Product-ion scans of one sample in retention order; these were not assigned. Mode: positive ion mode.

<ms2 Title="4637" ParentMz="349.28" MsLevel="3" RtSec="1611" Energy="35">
<mz>323.424 321.157 252.151 225.281 224.251 206.545 195.179 177.171 165.210 127.111</mz>
<intensity>5 43 100 6 34 11 6 39 6 5</intensity>
</ms2>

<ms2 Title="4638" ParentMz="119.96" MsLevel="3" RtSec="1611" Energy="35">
<mz>103.016 92.875</mz>
<intensity>34 100</intensity>
</ms2>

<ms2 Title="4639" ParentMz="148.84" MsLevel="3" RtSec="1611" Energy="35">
<mz>144.595 130.856 130.219</mz>
<intensity>13 100 38</intensity>
</ms2>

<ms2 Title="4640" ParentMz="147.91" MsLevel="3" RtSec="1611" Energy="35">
<mz>130.975 129.991 102.008</mz>
<intensity>3 100 10</intensity>
</ms2>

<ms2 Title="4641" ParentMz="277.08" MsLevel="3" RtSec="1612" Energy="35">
<mz>260.168 259.508 249.113 222.823 210.873 206.411 148.003 119.978</mz>
<intensity>80 9 100 3 9 3 22 86</intensity>
</ms2>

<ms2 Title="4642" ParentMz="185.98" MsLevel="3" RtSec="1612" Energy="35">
<mz>167.967 157.954 143.152 140.009 134.041 132.103 114.837 113.888 98.939 81.993</mz>
<intensity>9 30 1 100 1 3 1 5 1 9</intensity>
</ms2>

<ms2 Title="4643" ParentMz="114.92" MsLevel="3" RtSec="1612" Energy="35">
<mz>70.928 54.635</mz>
<intensity>100 4</intensity>
</ms2>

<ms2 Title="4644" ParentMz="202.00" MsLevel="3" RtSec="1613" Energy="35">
<mz>184.018 174.149 173.512 166.118 155.910 141.812 124.017 115.907 99.881 98.005</mz>
<intensity>100 19 2 6 3 19 4 13 3 2</intensity>
</ms2>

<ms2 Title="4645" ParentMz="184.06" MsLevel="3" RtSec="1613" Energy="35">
<mz>166.027 156.167 141.949 124.049 112.973 111.791 100.078 84.704 78.476 72.518</mz>
<intensity>33 22 100 18 2 4 2 2 5 2</intensity>
</ms2>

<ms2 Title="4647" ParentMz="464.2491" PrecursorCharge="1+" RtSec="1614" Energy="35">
<mz>349.301 310.141 252.106 213.132 194.974</mz>
<intensity>7 100 3 3 2</intensity>
</ms2>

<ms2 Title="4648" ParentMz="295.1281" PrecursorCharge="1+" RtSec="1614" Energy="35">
<mz>285.702 278.217 277.180 260.084 250.103 249.176 148.045 130.001 120.006 103.011</mz>
<intensity>2 3 83 19 3 28 100 13 83 3</intensity>
</ms2>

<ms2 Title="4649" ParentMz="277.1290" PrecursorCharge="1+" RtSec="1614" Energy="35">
<mz>260.080 232.135 231.082 216.127 193.097 192.126 157.116 156.022 110.975 109.974</mz>
<intensity>100 81 8 9 6 2 4 5 4 7</intensity>
</ms2>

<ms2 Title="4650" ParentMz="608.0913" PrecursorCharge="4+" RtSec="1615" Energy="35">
<mz>1999.333 1995.126 1984.278 1978.240 1974.984 1972.528 1962.365 667.267 431.105 413.137</mz>
<intensity>85 7 9 8 26 9 20 100 9 11</intensity>
</ms2>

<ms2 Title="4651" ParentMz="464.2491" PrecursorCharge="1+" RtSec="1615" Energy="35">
<mz>382.403 376.365 350.255 311.303 310.323 233.994 214.175 213.155 194.899 149.085</mz>
<intensity>6 3 20 100 42 3 2 5 3 2</intensity>
</ms2>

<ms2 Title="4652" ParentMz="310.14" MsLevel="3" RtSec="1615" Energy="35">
<mz>213.076 195.024 167.024 125.824 116.060 97.911</mz>
<intensity>100 53 5 11 5 2</intensity>
</ms2>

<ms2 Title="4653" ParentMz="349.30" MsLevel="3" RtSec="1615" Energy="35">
<mz>321.213 305.413 279.932 252.048 234.188 224.768 195.104 177.286 155.094 142.138</mz>
<intensity>42 1 9 100 3 1 7 11 2 3</intensity>
</ms2>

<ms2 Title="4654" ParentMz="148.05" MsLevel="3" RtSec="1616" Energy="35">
<mz>131.116 129.997 102.002</mz>
<intensity>1 100 15</intensity>
</ms2>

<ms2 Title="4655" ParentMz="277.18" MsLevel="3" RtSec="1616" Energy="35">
<mz>260.013 249.227 217.003 189.439 186.301 177.359 131.027 119.994</mz>
<intensity>61 57 3 3 3 4 12 100</intensity>
</ms2>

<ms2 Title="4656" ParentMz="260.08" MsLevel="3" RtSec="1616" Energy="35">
<mz>232.138 231.102 216.161 214.852 193.140 192.047</mz>
<intensity>100 6 49 2 8 8</intensity>
</ms2>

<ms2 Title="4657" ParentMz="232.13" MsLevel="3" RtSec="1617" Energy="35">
<mz>215.176 214.128 198.303 187.148 161.084 160.124 150.055 120.981 109.749</mz>
<intensity>68 100 2 4 39 8 1 4 1</intensity>
</ms2>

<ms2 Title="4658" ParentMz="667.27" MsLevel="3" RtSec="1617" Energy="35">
<mz>646.324 620.535 611.286 605.511 587.493 531.557 507.891 479.259 241.081 240.297</mz>
<intensity>22 20 100 13 58 11 11 10 6 19</intensity>
</ms2>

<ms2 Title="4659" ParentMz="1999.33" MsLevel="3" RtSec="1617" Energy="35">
<mz>1992.904 1971.440 1967.761 1957.955 1956.654 1953.017 1940.310 1936.221 1933.213 1863.512</mz>
<intensity>19 26 36 20 100 26 81 21 25 76</intensity>
</ms2>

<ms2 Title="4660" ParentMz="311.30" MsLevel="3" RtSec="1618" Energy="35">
<mz>214.094 213.096 196.022 195.049 167.093 139.902 125.780</mz>
<intensity>100 46 63 29 3 3 22</intensity>
</ms2>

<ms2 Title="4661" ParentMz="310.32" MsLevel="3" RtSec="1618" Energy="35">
<mz>214.013 213.075 194.998 166.443 125.837</mz>
<intensity>10 100 9 4 10</intensity>
</ms2>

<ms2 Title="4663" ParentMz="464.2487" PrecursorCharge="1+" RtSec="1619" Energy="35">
<mz>446.400 392.429 349.253 310.180 252.105 213.059 194.985</mz>
<intensity>3 1 10 100 4 2 1</intensity>
</ms2>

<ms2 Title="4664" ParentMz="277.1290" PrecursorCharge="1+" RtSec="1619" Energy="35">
<mz>260.210 232.114 231.166 216.131 193.135 192.107 157.088 156.008 111.043 109.939</mz>
<intensity>100 84 15 9 6 3 6 5 6 9</intensity>
</ms2>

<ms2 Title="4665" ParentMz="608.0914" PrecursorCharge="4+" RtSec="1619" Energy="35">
<mz>1995.676 1991.678 1989.941 1988.417 1983.688 1982.122 1955.590 667.433 431.044 413.162</mz>
<intensity>4 5 4 5 9 6 30 100 9 9</intensity>
</ms2>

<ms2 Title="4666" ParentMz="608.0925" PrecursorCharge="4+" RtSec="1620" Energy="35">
<mz>1961.591 1954.017 1953.276 1947.096 1933.530 1913.375 691.004 667.229 430.987 413.124</mz>
<intensity>15 13 6 11 7 30 12 100 12 13</intensity>
</ms2>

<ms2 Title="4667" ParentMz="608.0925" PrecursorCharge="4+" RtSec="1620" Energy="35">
<mz>1999.776 1997.787 1993.562 1977.729 1902.943 724.757 691.075 667.457 431.091 413.214</mz>
<intensity>4 25 7 5 10 4 5 100 10 10</intensity>
</ms2>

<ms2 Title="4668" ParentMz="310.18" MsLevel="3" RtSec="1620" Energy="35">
<mz>213.165 195.059 194.424 125.873 116.035 97.972</mz>
<intensity>100 47 3 18 6 6</intensity>
</ms2>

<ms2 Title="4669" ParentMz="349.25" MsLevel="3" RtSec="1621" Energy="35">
<mz>252.056 177.147</mz>
<intensity>17 100</intensity>
</ms2>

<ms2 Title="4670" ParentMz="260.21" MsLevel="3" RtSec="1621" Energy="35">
<mz>232.111 231.269 216.037 193.103 192.100 137.909</mz>
<intensity>100 11 55 8 3 1</intensity>
</ms2>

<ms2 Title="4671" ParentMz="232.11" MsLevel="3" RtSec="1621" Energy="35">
<mz>215.170 214.160 187.796 173.015 161.064 159.972 150.155 104.418</mz>
<intensity>100 93 12 8 43 12 6 9</intensity>
</ms2>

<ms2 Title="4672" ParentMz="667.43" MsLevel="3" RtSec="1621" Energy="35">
<mz>635.245 611.352 591.342 587.672 581.920 529.199 523.348 479.336 382.314 240.208</mz>
<intensity>8 100 15 73 6 6 9 26 5 9</intensity>
</ms2>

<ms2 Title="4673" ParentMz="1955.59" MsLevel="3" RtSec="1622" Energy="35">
<mz>1942.870 1938.453 1921.810 1908.805 1901.366 1888.087 1867.611 1858.929 1844.185 1795.650</mz>
<intensity>69 6 38 7 60 100 23 5 5 42</intensity>
</ms2>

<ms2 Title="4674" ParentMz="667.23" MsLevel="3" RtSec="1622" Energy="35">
<mz>647.149 612.539 611.170 587.456 528.542 479.211 380.287 341.003 311.335 240.106</mz>
<intensity>12 4 100 53 4 23 4 6 3 4</intensity>
</ms2>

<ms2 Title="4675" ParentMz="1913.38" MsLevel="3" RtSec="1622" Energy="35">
<mz>1905.630 1903.380 1890.308 1873.679 1869.164 1850.481 1848.041 1845.576 1777.657 1764.531</mz>
<intensity>96 36 19 24 6 11 10 9 100 22</intensity>
</ms2>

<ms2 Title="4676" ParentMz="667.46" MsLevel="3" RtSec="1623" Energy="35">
<mz>638.357 634.557 612.556 611.886 611.219 588.270 587.623 581.692 479.292 240.051</mz>
<intensity>9 4 5 28 100 9 89 9 8 16</intensity>
</ms2>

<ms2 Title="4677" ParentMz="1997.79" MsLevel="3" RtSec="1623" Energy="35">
<mz>1989.589 1988.044 1978.680 1972.966 1970.300 1949.736 1927.816 1897.730 1817.033 1773.188</mz>
<intensity>24 24 17 43 52 11 92 14 38 100</intensity>
</ms2>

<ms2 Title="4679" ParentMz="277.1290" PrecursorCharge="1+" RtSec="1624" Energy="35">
<mz>259.140 231.124 215.128 210.058 192.053 155.971 137.939 109.970</mz>
<intensity>100 94 12 3 11 11 3 13</intensity>
</ms2>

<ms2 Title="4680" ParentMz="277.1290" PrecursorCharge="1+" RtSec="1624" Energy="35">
<mz>260.132 232.158 231.112 216.085 215.217 211.156 193.090 157.003 111.025 110.089</mz>
<intensity>100 66 6 6 3 5 3 4 5 9</intensity>
</ms2>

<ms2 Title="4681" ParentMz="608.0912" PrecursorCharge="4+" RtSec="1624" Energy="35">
<mz>1997.155 1979.163 1976.701 1958.151 1945.168 1910.265 1906.798 1724.982 667.236 413.186</mz>
<intensity>28 14 34 11 23 10 10 26 100 11</intensity>
</ms2>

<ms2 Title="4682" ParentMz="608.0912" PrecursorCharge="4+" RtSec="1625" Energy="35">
<mz>1978.237 1961.283 1956.643 761.445 724.685 691.018 667.319 576.004 431.095 413.219</mz>
<intensity>4 10 4 4 6 5 100 4 7 9</intensity>
</ms2>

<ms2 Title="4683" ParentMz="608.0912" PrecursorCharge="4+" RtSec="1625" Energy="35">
<mz>1999.763 1992.109 1947.671 1855.943 724.694 691.056 667.452 587.672 431.127 413.167</mz>
<intensity>5 9 6 3 4 4 100 5 8 11</intensity>
</ms2>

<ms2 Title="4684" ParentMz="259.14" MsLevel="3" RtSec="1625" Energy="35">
<mz>231.122 215.090 191.985 137.870 109.986</mz>
<intensity>100 54 11 1 2</intensity>
</ms2>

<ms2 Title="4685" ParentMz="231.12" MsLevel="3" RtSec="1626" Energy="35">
<mz>214.077 213.094 196.145 186.178 172.066 159.984 148.897 134.046</mz>
<intensity>86 100 1 6 4 42 2 1</intensity>
</ms2>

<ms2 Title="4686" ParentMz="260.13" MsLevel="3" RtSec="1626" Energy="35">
<mz>232.129 231.293 216.143 215.077 193.107 192.012</mz>
<intensity>100 12 44 6 9 4</intensity>
</ms2>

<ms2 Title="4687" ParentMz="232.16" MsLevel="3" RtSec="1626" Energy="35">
<mz>215.084 214.102 197.208 186.992 186.247 173.130 161.092 160.135 149.954 148.943</mz>
<intensity>100 93 2 3 3 7 37 10 2 2</intensity>
</ms2>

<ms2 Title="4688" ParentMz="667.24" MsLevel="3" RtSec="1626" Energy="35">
<mz>638.269 634.811 613.505 611.265 587.845 582.193 479.448 451.190 311.380 241.177</mz>
<intensity>12 10 1 100 6 5 8 5 1 4</intensity>
</ms2>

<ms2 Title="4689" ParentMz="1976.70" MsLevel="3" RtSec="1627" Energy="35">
<mz>1970.901 1962.629 1933.418 1927.923 1924.276 1918.178 1907.496 1842.479 1827.895 1816.097</mz>
<intensity>25 12 13 100 15 21 10 8 22 8</intensity>
</ms2>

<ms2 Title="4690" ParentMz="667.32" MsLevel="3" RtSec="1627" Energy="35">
<mz>611.461 587.588 479.424 239.926</mz>
<intensity>100 71 24 4</intensity>
</ms2>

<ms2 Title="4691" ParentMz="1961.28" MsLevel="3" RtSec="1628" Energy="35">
<mz>1951.691 1937.607 1930.744 1922.654 1921.970 1914.134 1911.007 1907.780 1888.722 1878.585</mz>
<intensity>5 100 3 2 22 2 1 48 9 27</intensity>
</ms2>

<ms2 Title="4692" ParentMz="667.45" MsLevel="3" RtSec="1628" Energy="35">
<mz>628.504 611.412 599.915 587.691 582.534 455.505 433.331 413.909 408.269 240.251</mz>
<intensity>5 75 11 100 9 6 5 6 6 22</intensity>
</ms2>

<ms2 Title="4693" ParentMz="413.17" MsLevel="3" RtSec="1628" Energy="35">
<mz>395.284 385.194 342.143 284.090 240.668 145.332</mz>
<intensity>4 16 100 7 2 2</intensity>
</ms2>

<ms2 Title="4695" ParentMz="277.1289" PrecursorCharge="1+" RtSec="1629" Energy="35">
<mz>259.151 231.099 215.162 213.227 210.055 192.030 156.068 137.951 109.990</mz>
<intensity>100 92 10 1 5 7 11 3 12</intensity>
</ms2>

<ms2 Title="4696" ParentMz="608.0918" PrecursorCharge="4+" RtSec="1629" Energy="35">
<mz>1991.501 1989.046 1919.574 761.176 724.673 691.111 667.358 587.552 431.093 413.175</mz>
<intensity>3 18 4 3 6 4 100 4 8 10</intensity>
</ms2>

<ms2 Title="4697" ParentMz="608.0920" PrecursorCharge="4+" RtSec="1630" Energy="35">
<mz>1989.899 1971.951 1962.606 1933.581 1900.196 725.116 667.459 587.738 431.173 413.178</mz>
<intensity>8 7 14 7 13 8 100 6 8 10</intensity>
</ms2>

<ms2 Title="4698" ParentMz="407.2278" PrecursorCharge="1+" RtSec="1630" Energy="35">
<mz>398.870 389.159 367.182 350.432 335.893 310.181 254.229 213.186 195.084 125.832</mz>
<intensity>4 5 1 3 2 62 4 100 2 3</intensity>
</ms2>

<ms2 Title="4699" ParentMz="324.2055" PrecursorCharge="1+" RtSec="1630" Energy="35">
<mz>268.120 212.221</mz>
<intensity>100 2</intensity>
</ms2>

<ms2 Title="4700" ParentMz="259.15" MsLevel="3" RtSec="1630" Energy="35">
<mz>231.094 215.053 192.037 137.851 109.967</mz>
<intensity>100 47 14 2 2</intensity>
</ms2>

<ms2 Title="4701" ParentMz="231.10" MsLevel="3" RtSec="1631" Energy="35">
<mz>214.178 213.084 197.217 196.257 186.131 172.039 160.021 149.126</mz>
<intensity>100 95 3 1 5 11 53 5</intensity>
</ms2>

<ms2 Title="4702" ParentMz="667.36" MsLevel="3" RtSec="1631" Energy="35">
<mz>648.457 638.128 629.946 612.543 611.338 587.817 581.930 502.609 241.298 240.089</mz>
<intensity>7 24 9 7 28 100 20 10 5 17</intensity>
</ms2>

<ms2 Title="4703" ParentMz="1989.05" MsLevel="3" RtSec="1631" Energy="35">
<mz>1982.310 1971.151 1966.424 1952.872 1943.021 1934.100 1930.245 1926.742 1908.614 1809.002</mz>
<intensity>54 9 10 100 25 29 30 20 89 16</intensity>
</ms2>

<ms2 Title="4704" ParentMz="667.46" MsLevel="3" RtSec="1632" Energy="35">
<mz>635.023 613.098 612.078 611.238 588.260 587.544 528.964 480.387 479.274 240.118</mz>
<intensity>14 4 15 100 13 55 5 9 17 24</intensity>
</ms2>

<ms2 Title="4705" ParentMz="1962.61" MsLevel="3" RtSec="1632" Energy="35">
<mz>1960.073 1957.664 1954.298 1950.621 1942.033 1920.908 1902.795 1901.365 1891.314 1878.283</mz>
<intensity>8 5 100 6 16 30 9 5 5 32</intensity>
</ms2>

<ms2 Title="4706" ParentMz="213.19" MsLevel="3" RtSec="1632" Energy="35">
<mz>118.719 116.004 89.250 69.906</mz>
<intensity>2 100 1 8</intensity>
</ms2>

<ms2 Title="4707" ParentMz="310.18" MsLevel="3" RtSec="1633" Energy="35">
<mz>213.147 194.980 167.166 125.925 115.956</mz>
<intensity>100 24 2 2 4</intensity>
</ms2>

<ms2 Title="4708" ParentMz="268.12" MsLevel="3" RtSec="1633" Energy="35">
<mz>252.270 212.093 121.047</mz>
<intensity>6 100 1</intensity>
</ms2>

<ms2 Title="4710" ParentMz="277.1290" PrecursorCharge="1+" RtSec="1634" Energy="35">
<mz>259.142 231.123 215.127 210.110 192.090 155.981 137.869 109.926</mz>
<intensity>100 96 8 3 8 8 4 13</intensity>
</ms2>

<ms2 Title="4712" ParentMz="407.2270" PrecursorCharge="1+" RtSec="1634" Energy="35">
<mz>389.244 350.284 324.307 310.277 291.275 254.118 229.128 213.165 195.041 115.892</mz>
<intensity>11 6 2 91 2 6 3 100 4 2</intensity>
</ms2>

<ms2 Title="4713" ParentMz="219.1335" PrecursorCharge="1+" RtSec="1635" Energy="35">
<mz>201.012 173.033 131.947 85.903</mz>
<intensity>100 72 41 1</intensity>
</ms2>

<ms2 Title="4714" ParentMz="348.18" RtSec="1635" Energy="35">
<mz>330.232 312.297 292.338 229.070 219.235 201.139 173.158 148.042</mz>
<intensity>100 2 1 42 3 5 2 2</intensity>
</ms2>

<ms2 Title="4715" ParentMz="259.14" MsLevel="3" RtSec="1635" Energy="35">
<mz>241.155 231.101 215.182 191.991 184.084 109.956</mz>
<intensity>2 100 48 12 1 1</intensity>
</ms2>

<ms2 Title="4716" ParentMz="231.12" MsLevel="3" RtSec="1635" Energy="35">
<mz>214.080 213.069 186.091 172.139 159.976 149.043 133.866</mz>
<intensity>98 100 5 7 37 1 2</intensity>
</ms2>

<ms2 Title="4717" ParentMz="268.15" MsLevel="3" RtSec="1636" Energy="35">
<mz>252.214 212.069</mz>
<intensity>8 100</intensity>
</ms2>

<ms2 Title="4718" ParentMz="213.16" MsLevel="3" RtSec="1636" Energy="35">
<mz>115.906 69.744</mz>
<intensity>100 25</intensity>
</ms2>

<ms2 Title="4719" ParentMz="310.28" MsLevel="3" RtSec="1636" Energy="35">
<mz>213.093 194.971 126.029 115.879</mz>
<intensity>100 71 56 5</intensity>
</ms2>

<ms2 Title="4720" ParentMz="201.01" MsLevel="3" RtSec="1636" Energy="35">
<mz>182.942 173.095 172.022 155.064 85.919 69.866</mz>
<intensity>3 100 9 9 3 1</intensity>
</ms2>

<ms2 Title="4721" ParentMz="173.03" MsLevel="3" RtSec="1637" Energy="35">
<mz>155.935 143.174 137.976 129.102 127.904 126.191 116.782 104.736 87.002 85.954</mz>
<intensity>2 1 3 2 45 2 7 3 100 41</intensity>
</ms2>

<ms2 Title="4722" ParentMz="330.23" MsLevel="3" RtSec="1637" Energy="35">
<mz>313.114 312.202 302.484 295.144 245.141 225.066 215.176 134.350</mz>
<intensity>18 100 8 30 69 3 12 2</intensity>
</ms2>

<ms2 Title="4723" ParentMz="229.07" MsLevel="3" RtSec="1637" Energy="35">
<mz>212.132 201.096 100.175</mz>
<intensity>11 100 14</intensity>
</ms2>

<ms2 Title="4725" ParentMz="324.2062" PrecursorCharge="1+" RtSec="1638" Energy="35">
<mz>315.115 268.120 212.127</mz>
<intensity>1 100 3</intensity>
</ms2>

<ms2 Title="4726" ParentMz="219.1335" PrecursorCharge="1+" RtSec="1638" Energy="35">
<mz>201.040 173.029 132.056</mz>
<intensity>100 76 40</intensity>
</ms2>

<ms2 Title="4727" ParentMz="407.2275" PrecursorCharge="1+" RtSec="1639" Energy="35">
<mz>398.235 387.108 369.390 360.915 350.404 310.281 291.855 254.173 213.083 195.031</mz>
<intensity>8 6 1 2 11 97 2 8 100 10</intensity>
</ms2>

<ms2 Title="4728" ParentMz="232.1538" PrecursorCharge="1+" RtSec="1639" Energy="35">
<mz>215.070 199.851 190.987 173.054 161.118 154.836 142.046 87.086 84.934</mz>
<intensity>5 2 4 100 2 7 1 1 18</intensity>
</ms2>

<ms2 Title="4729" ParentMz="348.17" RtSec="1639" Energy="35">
<mz>339.665 335.678 330.158 321.977 312.216 261.220 259.820 228.987 218.978 201.103</mz>
<intensity>4 3 100 2 3 1 1 49 4 6</intensity>
</ms2>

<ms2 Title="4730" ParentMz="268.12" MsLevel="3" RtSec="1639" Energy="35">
<mz>252.162 212.040 184.078 121.079</mz>
<intensity>8 100 1 1</intensity>
</ms2>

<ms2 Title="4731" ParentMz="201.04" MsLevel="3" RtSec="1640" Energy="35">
<mz>184.196 182.905 173.103 172.117 154.968</mz>
<intensity>2 2 100 6 6</intensity>
</ms2>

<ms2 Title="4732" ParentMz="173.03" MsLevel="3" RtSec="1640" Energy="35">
<mz>156.031 155.121 143.014 128.094 116.894 97.949 86.937 85.932 70.044 59.959</mz>
<intensity>8 11 3 73 6 2 100 34 5 2</intensity>
</ms2>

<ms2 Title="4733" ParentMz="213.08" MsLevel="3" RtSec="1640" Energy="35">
<mz>115.920 92.526 69.977</mz>
<intensity>100 17 43</intensity>
</ms2>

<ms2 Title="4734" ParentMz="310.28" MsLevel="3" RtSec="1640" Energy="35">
<mz>213.210 195.015 166.922 125.997 115.975 98.171</mz>
<intensity>100 41 3 3 4 3</intensity>
</ms2>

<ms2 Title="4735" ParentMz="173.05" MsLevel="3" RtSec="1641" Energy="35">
<mz>154.561 84.921 70.916</mz>
<intensity>12 100 4</intensity>
</ms2>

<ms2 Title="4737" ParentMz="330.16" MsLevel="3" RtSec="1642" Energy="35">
<mz>313.209 312.176 295.149 270.859 269.891 251.346 245.047 229.089 215.109</mz>
<intensity>30 100 16 1 2 1 20 1 11</intensity>
</ms2>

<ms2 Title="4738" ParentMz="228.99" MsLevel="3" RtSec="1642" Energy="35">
<mz>200.929 132.804</mz>
<intensity>100 18</intensity>
</ms2>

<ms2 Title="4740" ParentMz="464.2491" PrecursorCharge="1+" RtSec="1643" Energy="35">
<mz>435.249 367.259 349.290 315.225 310.173 252.076 213.090 195.000 154.992</mz>
<intensity>2 1 3 1 100 3 3 1 1</intensity>
</ms2>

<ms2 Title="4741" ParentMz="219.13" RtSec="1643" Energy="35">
<mz>202.039 201.085 173.141 132.033 85.927</mz>
<intensity>1 100 83 40 1</intensity>
</ms2>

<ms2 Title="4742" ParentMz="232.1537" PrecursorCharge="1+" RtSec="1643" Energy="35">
<mz>223.142 215.037 214.182 190.982 188.045 185.999 173.036 144.102</mz>
<intensity>2 2 2 2 3 1 100 1</intensity>
</ms2>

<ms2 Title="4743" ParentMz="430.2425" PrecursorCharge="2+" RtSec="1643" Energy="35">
<mz>692.508 691.486 550.339 524.358 419.124 395.432 394.730 346.906 346.265 169.064</mz>
<intensity>26 100 12 8 5 14 18 20 44 11</intensity>
</ms2>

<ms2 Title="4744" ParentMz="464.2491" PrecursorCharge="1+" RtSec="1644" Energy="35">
<mz>456.786 452.425 447.155 350.263 349.172 311.280 310.205 253.276 252.206 213.055</mz>
<intensity>3 3 5 6 3 100 57 2 2 3</intensity>
</ms2>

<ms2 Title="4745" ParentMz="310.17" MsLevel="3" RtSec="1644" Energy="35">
<mz>213.096 195.029 167.097 125.809 115.872 97.952</mz>
<intensity>100 49 3 21 7 2</intensity>
</ms2>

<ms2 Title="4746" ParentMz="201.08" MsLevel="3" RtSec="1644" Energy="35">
<mz>173.110 171.959 154.971</mz>
<intensity>100 6 6</intensity>
</ms2>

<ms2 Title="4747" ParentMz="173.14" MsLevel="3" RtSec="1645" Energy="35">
<mz>142.937 137.758 127.998 98.017 88.934 87.009 86.328 69.963</mz>
<intensity>10 2 61 4 3 100 65 4</intensity>
</ms2>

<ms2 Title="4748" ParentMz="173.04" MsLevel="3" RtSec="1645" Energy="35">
<mz>156.613 154.613 140.299 84.821 70.856</mz>
<intensity>2 2 5 100 2</intensity>
</ms2>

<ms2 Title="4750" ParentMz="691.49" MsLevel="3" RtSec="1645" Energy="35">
<mz>675.471 674.628 656.377 632.704 594.292 382.409 365.342 340.309 310.493 226.250</mz>
<intensity>9 19 19 23 10 100 23 13 33 12</intensity>
</ms2>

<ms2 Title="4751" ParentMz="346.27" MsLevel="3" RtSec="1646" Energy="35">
<mz>337.924</mz>
<intensity>100</intensity>
</ms2>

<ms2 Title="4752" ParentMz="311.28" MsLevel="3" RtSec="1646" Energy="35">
<mz>214.182 213.061 196.066 195.304 168.337 126.812 126.023 121.817 117.118 115.944</mz>
<intensity>100 48 48 16 2 7 7 4 4 11</intensity>
</ms2>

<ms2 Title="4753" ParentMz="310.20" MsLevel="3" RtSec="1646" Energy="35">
<mz>213.190 195.059</mz>
<intensity>97 100</intensity>
</ms2>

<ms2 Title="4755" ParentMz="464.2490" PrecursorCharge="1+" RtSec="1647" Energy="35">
<mz>446.107 349.190 310.206 252.135 213.097 194.975</mz>
<intensity>1 7 100 2 3 2</intensity>
</ms2>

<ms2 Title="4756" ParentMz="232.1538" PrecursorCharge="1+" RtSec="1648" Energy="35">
<mz>200.059 191.001 188.157 173.015 155.038 144.033 84.913 71.026</mz>
<intensity>2 3 3 100 2 2 32 1</intensity>
</ms2>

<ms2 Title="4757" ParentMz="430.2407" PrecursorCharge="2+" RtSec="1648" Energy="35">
<mz>692.592 691.483 594.411 550.503 419.605 395.002 372.817 346.433 310.164 168.927</mz>
<intensity>25 100 6 7 3 32 4 45 3 7</intensity>
</ms2>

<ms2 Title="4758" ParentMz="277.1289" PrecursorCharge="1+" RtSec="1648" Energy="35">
<mz>260.130 250.294 232.175 230.881 216.076 193.030 157.127 156.094 111.085 110.126</mz>
<intensity>88 3 100 3 4 7 3 4 3 13</intensity>
</ms2>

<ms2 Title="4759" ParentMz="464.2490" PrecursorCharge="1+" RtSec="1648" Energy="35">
<mz>456.751 451.987 447.250 350.290 349.096 311.244 310.164 252.045 214.166 213.101</mz>
<intensity>3 3 8 8 4 100 54 2 2 3</intensity>
</ms2>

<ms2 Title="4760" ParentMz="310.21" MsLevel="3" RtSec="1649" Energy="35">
<mz>213.092 195.056 194.454 167.141 125.997 115.916 97.818</mz>
<intensity>100 27 4 2 16 6 4</intensity>
</ms2>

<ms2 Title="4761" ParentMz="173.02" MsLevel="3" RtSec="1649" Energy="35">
<mz>84.892 70.864</mz>
<intensity>100 4</intensity>
</ms2>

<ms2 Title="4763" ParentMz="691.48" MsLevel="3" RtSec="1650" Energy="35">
<mz>674.475 673.312 647.344 594.477 419.181 400.588 382.259 365.429 354.433 310.293</mz>
<intensity>57 25 9 14 30 12 100 11 7 19</intensity>
</ms2>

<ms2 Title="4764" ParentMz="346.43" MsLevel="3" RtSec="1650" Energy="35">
<mz>311.252 310.363 298.214 288.529 274.786 213.405 145.742</mz>
<intensity>13 16 35 100 27 3 4</intensity>
</ms2>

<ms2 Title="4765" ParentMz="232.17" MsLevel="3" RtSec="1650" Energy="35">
<mz>215.110 214.148 187.029 161.117 160.150 150.054</mz>
<intensity>60 100 7 12 12 2</intensity>
</ms2>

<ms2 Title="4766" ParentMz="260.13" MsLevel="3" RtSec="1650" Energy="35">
<mz>242.156 232.073 216.174 215.100 213.978 193.046 192.005</mz>
<intensity>3 100 27 7 2 8 3</intensity>
</ms2>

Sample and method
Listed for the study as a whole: food metagenome, blank sample
Acquired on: LTQ-FT (Thermo Fisher Scientific)
This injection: food: Pork sausage Vienna; organism: food metagenome
Data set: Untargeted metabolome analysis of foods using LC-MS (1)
